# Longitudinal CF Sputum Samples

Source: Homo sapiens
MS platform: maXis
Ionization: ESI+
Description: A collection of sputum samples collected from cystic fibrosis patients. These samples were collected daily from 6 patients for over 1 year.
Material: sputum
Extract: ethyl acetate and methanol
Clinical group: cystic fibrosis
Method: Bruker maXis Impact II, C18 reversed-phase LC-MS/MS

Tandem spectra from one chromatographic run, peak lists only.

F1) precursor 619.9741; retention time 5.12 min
m/z (Th)	Abund %
188.1093	100
467.9884	75
564.3314	75
544.2947	64
165.0644	62
591.1749	62
245.1611	62
556.0248	58
379.2296	56
510.9926	53
505.2229	53
568.9633	52
258.1358	52
472.2094	51
253.1195	50
246.0943	49
201.1205	49
260.1945	48
473.1227	47
104.0522	46
247.0699	46
560.9288	45
309.0668	44
562.6034	44
211.1091	43
374.2112	43
174.0578	43
169.1375	42

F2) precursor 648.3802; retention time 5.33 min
m/z (Th)	Abund %
229.1515	100
217.1324	25
470.2494	23
245.1330	19
598.3411	17
357.1735	15
485.2717	15
645.1086	15
563.3162	13
477.3365	12
512.2928	11
230.1576	11
460.9570	11
317.1033	10
287.1743	10
199.1838	10
615.3586	10
138.0694	9
628.2357	9
145.0587	9
258.1449	9
627.3538	9
325.8887	8
229.9832	8
400.2567	8
201.1226	8
120.0804	8
421.0060	8

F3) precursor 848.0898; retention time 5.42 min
m/z (Th)	Abund %
260.1036	100
848.0871	99
807.9945	46
345.1910	37
86.0960	25
373.1866	23
716.3865	21
781.1843	21
671.4713	19
680.8275	19
845.9106	19
187.1045	19
817.2534	18
136.0729	18
710.8299	18
188.0997	17
747.7167	17
630.5627	16
776.3360	16
380.1948	16
483.7907	16
204.0853	16
662.2890	16
687.6025	16
237.1320	15
374.1858	15
642.3346	15
780.3931	15

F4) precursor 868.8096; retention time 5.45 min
m/z (Th)	Abund %
345.1972	100
373.1935	85
260.1046	79
175.0910	43
804.7460	25
865.7522	24
261.1052	23
143.1137	22
127.0859	20
831.4315	20
831.9424	19
504.2278	19
704.3886	19
703.3795	18
866.4427	17
842.0929	16
346.2021	15
705.3079	15
505.2326	14
799.0527	14
605.5483	14
866.0791	14
785.9003	13
705.3957	13
774.4160	13
203.0818	13
205.0848	13
601.2567	12

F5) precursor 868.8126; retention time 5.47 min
m/z (Th)	Abund %
345.1932	100
373.1867	82
374.1928	58
143.1172	38
346.1940	33
504.2293	31
804.0815	31
704.3711	30
260.1205	30
865.4472	30
852.3726	28
867.0953	27
703.3875	27
804.7341	27
127.0849	25
866.1304	25
805.0743	24
476.2393	24
841.7610	24
868.8102	22
375.1912	22
262.1610	21
393.1431	21
203.0823	20
865.7646	20
508.8035	19
785.3916	19
128.0879	19

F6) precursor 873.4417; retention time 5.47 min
m/z (Th)	Abund %
871.7698	100
871.4312	92
373.1924	27
345.1956	21
203.0867	15
175.0879	11
260.1052	9
374.1927	7
865.7654	7
506.2240	6
504.2368	6
866.7482	5
848.4454	5
428.2556	4
704.3771	4
805.0870	4
346.2004	4
624.8259	4
775.3950	4
505.2405	4
587.3132	4
774.3979	4
696.3120	3
705.2951	3
843.2429	3
850.7562	3
863.7960	3
573.2468	3

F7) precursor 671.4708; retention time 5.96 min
m/z (Th)	Abund %
186.1234	100
671.4717	80
129.1037	79
566.4255	47
435.3369	22
548.4129	20
549.4167	13
138.0541	13
280.1794	11
269.1737	10
568.4327	9
268.2287	9
588.3105	9
197.1666	8
281.1968	8
347.2406	8
272.1842	7
544.3489	7
394.2748	7
287.1142	7
448.0646	7
242.1825	7
413.1442	7
325.2643	7
183.1479	7
443.2563	6
311.6802	6
81.0695	6

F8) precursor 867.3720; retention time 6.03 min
m/z (Th)	Abund %
453.1669	100
454.1727	24
455.1674	19
437.1893	8
606.5471	5
605.5480	5
248.1394	5
264.2638	5
120.0801	4
661.0461	4
195.0381	4
406.1992	4
391.1832	3
801.8049	3
285.1559	3
438.2014	3
113.0690	3
242.1469	3
148.0747	3
414.2458	3
796.3713	3
127.0833	3
596.6512	3
633.2856	3
548.9103	3
742.2456	3
696.6828	3
438.2342	3

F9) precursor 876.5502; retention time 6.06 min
m/z (Th)	Abund %
462.3416	100
282.2802	75
264.2689	34
444.3351	27
463.3353	18
343.1931	17
265.2705	11
446.3390	11
283.2819	11
452.7379	11
803.7911	10
300.2825	10
437.1978	9
719.7363	9
445.3380	9
601.5465	9
840.9406	9
215.1419	8
345.1982	8
612.3395	8
166.0900	8
722.4139	8
201.1200	8
763.0542	8
650.7952	8
221.1140	7
644.3947	7
797.1589	7

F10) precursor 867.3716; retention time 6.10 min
m/z (Th)	Abund %
453.1660	100
454.1728	25
455.1644	12
793.4422	3
456.1745	3
606.5521	3
603.5305	3
437.1888	3
343.1971	2

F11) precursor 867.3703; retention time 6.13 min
m/z (Th)	Abund %
453.1664	100
454.1705	24
455.1707	10
456.1733	2
438.1957	2
437.1872	2

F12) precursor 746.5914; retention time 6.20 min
m/z (Th)	Abund %
184.0711	100
605.5487	33
606.5446	30
437.1886	9
607.5446	7
136.0728	7
619.6743	5
471.2506	5
348.1786	5
176.9875	4
504.2745	4
171.0734	4
454.2426	4
728.7755	4
563.2997	4
130.0851	4
605.7466	4
201.1266	4
296.1702	4
414.2107	4
463.2455	4
101.0736	4
235.1154	4
683.2390	4
743.3310	3
482.3196	3
581.4238	3
322.2740	3

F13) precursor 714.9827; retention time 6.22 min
m/z (Th)	Abund %
714.9838	100
713.2934	22
184.0714	20
625.6102	20
675.8984	17
298.2711	13
437.1907	11
653.1407	10
448.8950	10
258.1349	10
701.4147	10
378.2657	10
660.3081	9
671.3718	9
581.3276	9
712.3917	9
462.2942	9
693.8187	9
168.0985	9
639.3364	8
629.2835	8
280.2511	8
361.2686	8
500.6944	8
103.0569	8
249.2213	8
259.1611	8
214.1416	8

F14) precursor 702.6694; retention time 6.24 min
m/z (Th)	Abund %
339.2888	100
364.2607	55
184.0708	26
561.5262	25
563.5222	20
562.5308	16
340.2901	15
386.1931	13
231.0990	13
438.2874	11
341.2983	11
636.6048	10
512.2477	10
372.1752	10
255.0966	10
279.2649	9
456.2437	9
165.1618	9
161.0731	9
104.1058	9
545.2836	9
470.2162	8
593.2487	8
269.1133	8
256.0993	8
387.2280	8
437.0996	8
185.0580	7

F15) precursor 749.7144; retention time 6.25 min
m/z (Th)	Abund %
184.0726	100
605.5482	90
437.1913	80
606.5530	56
746.6035	56
249.1569	51
361.2722	47
438.1930	36
277.1506	25
747.5919	24
362.2766	20
86.0949	18
363.2898	15
260.1063	15
390.2765	15
136.0791	14
91.0594	12
641.8781	12
419.2268	12
657.6708	12
705.3760	11
400.2423	10
415.2065	10
278.1544	10
643.7383	10
129.1051	10
385.2680	10
609.5187	10

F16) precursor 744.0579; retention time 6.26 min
m/z (Th)	Abund %
184.0712	100
605.5555	92
606.5466	32
518.7953	21
182.0841	14
536.2568	11
550.2836	11
238.0617	11
740.5219	11
624.1224	10
243.1573	10
707.0858	10
726.3854	10
741.9814	10
199.1357	10
331.1954	10
332.1553	10
355.2297	9
632.4055	9
652.3378	9
123.0422	9
631.3734	9
436.2571	9
185.0742	9
741.3747	9
244.1388	9
369.2055	9
417.2119	9

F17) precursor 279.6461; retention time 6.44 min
m/z (Th)	Abund %
184.0732	100
240.0990	93
190.9602	72
228.9756	63
124.9955	53
216.9768	52
181.0248	42
86.0953	37
162.9447	37
257.1023	22
203.0554	20
198.9708	18
167.0223	17
136.9354	16
105.0672	16
130.9976	15
254.9919	15
116.9852	15
135.9268	14
204.0696	14
222.1270	14
245.0932	13
98.9856	13
226.9483	13
213.0305	13
170.9127	12
126.9736	12
112.9871	12

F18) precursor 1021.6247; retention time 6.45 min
m/z (Th)	Abund %
520.3391	100
184.0727	36
521.3417	32
542.3234	13
522.3420	6
524.2712	6
361.2749	4
544.3417	3
502.3336	3
502.2816	3

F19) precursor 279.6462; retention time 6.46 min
m/z (Th)	Abund %
184.0722	100
172.9537	38
181.0328	34
244.9491	31
125.0005	29
240.1029	27
216.9780	26
162.9429	23
205.9433	23
169.0022	21
196.9572	20
109.1026	20
185.0863	19
268.0971	19
179.0051	19
107.0860	18
151.0128	17
273.0026	17
98.9903	16
135.0811	16
213.9587	16
188.9271	14
224.1069	14
244.0315	14
228.9689	14
199.0667	14
246.9462	14
149.0316	14

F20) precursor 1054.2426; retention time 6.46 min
m/z (Th)	Abund %
358.1712	100
359.1767	18
471.2620	17
1054.2477	15
542.3234	8
341.1353	7
544.3506	6
339.2925	6
255.1022	5
269.1276	5
1051.9664	5
886.7508	5
279.1117	5
349.2085	5
361.2819	5
584.3439	5
1033.0411	4
745.3400	4
1050.8604	4
548.3795	4
725.5128	4
1010.4736	4
453.2492	4
104.1074	4
471.1873	4
566.3270	4
996.4614	4
795.9000	4

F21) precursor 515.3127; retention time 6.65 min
m/z (Th)	Abund %
459.2466	100
313.2716	45
146.9811	34
515.3119	29
460.2550	12
140.0699	8
486.2654	6
147.0598	6
359.1772	6
216.0744	5
426.8399	5
254.9896	5
176.0368	5
467.1960	5
496.2959	5
500.2868	5
431.1841	5
257.2481	5
396.1911	5
109.0996	4
338.0045	4
359.6873	4
459.3852	4
496.3365	4
475.2355	4
211.0879	4
258.2479	3
322.1577	3

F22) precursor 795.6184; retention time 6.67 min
m/z (Th)	Abund %
184.0726	100
606.5488	23
607.5591	18
496.3362	16
185.0790	8
282.2754	8
656.5617	7
86.0941	7
339.2873	6
655.5674	5
497.3302	5
265.2526	4
341.3049	4
215.1414	4
620.6470	3
363.2937	3
336.2383	3
111.1180	3
353.3044	3
629.5272	3
498.3753	3
546.2794	3
608.5579	3
311.3618	3
781.9017	3
268.2714	3
212.0930	3
716.4268	3

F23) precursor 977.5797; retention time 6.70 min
m/z (Th)	Abund %
454.2916	100
436.2780	27
313.2714	27
455.2920	19
339.2853	15
340.2904	7
524.3005	5
314.2726	5
216.0580	4
393.2353	3
282.2802	3
520.3463	2
522.3426	2
437.2842	2

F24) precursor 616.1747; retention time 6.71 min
m/z (Th)	Abund %
616.1738	100
557.1626	26
138.0538	16
264.2674	11
339.2912	7
558.1801	6
282.2756	5
614.1866	5
437.1953	5
184.1340	4
104.1029	4
223.1130	4
521.5035	4
498.2523	4
98.0506	4
392.3039	3
403.1938	3
226.1168	3
531.2316	3
552.4805	3
331.1950	3
110.0695	3
247.1650	3
258.1656	3
558.4218	3
595.2590	3
486.2379	3
559.1755	3

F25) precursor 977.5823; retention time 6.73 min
m/z (Th)	Abund %
496.3362	100
454.2933	62
497.3370	36
518.3201	20
455.2958	14
436.2755	14
313.2718	13
184.0696	10
339.2872	9
524.2927	7
519.3392	6
498.3553	5
314.2710	5
478.3286	5
315.2837	4
264.2578	4
496.4111	4
842.3939	4
177.0835	3
456.2987	3
479.3153	3
496.8207	3
603.5261	3
885.4301	3
507.2968	3
529.3198	3
954.3228	3
526.2722	3

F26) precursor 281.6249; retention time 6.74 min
m/z (Th)	Abund %
224.1265	100
266.2834	26
147.0797	16
190.9621	13
136.9297	10
172.9530	9
97.1026	9
150.0946	8
265.2685	8
225.1251	8
92.0505	8
182.1142	8
123.0803	7
265.1535	7
166.9354	7
195.9449	7
210.9656	6
149.0814	6
128.9304	6
196.0972	6
195.0832	6
156.9715	6
195.9961	6
211.9203	6
118.9216	5
208.9735	5
279.2766	5
226.1594	5

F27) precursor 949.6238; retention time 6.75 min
m/z (Th)	Abund %
496.3388	100
497.3416	22
104.1051	11
518.3203	10
498.3444	5
478.3189	3
184.0715	3
519.3081	2

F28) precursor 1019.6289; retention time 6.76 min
m/z (Th)	Abund %
496.3376	100
497.3427	31
1017.6932	17
518.3194	16
184.0726	13
522.3525	10
498.3477	8
104.1065	8
519.3290	5
460.2479	5
478.3264	4
523.3510	3
520.3260	3
521.3275	3
864.2059	3
987.1340	2
393.2276	2
496.7068	2
955.0521	2
366.1617	2
370.2548	2
339.2893	2
377.1661	2
350.1359	2
987.5928	2
839.4766	2
170.1366	2
301.1547	2

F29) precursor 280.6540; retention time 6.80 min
m/z (Th)	Abund %
184.0716	100
240.0993	62
125.0005	38
224.1252	34
190.9597	29
185.0749	28
192.9602	24
154.9387	24
181.0274	21
216.9761	19
228.9779	16
254.9964	16
246.9875	15
261.1270	13
234.1325	12
210.9637	12
104.1061	12
136.9308	12
242.1037	11
163.0121	11
172.9568	10
165.0252	9
208.9770	9
151.0293	8
149.0143	8
196.9482	8
143.0113	8
158.0411	8

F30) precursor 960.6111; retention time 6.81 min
m/z (Th)	Abund %
339.2881	100
480.3059	36
184.0753	22
544.3353	18
340.2916	13
522.3554	12
545.3427	9
341.2953	8
486.2849	6
523.3474	6
482.3163	5
816.4292	5
146.9742	5
882.4340	4
263.2481	4
958.2473	4
729.4486	4
492.2234	4
462.2832	4
155.0316	4
496.3389	4
481.3089	4
649.8867	4
523.3922	4
541.3223	3
216.0686	3
894.4456	3
502.2815	3
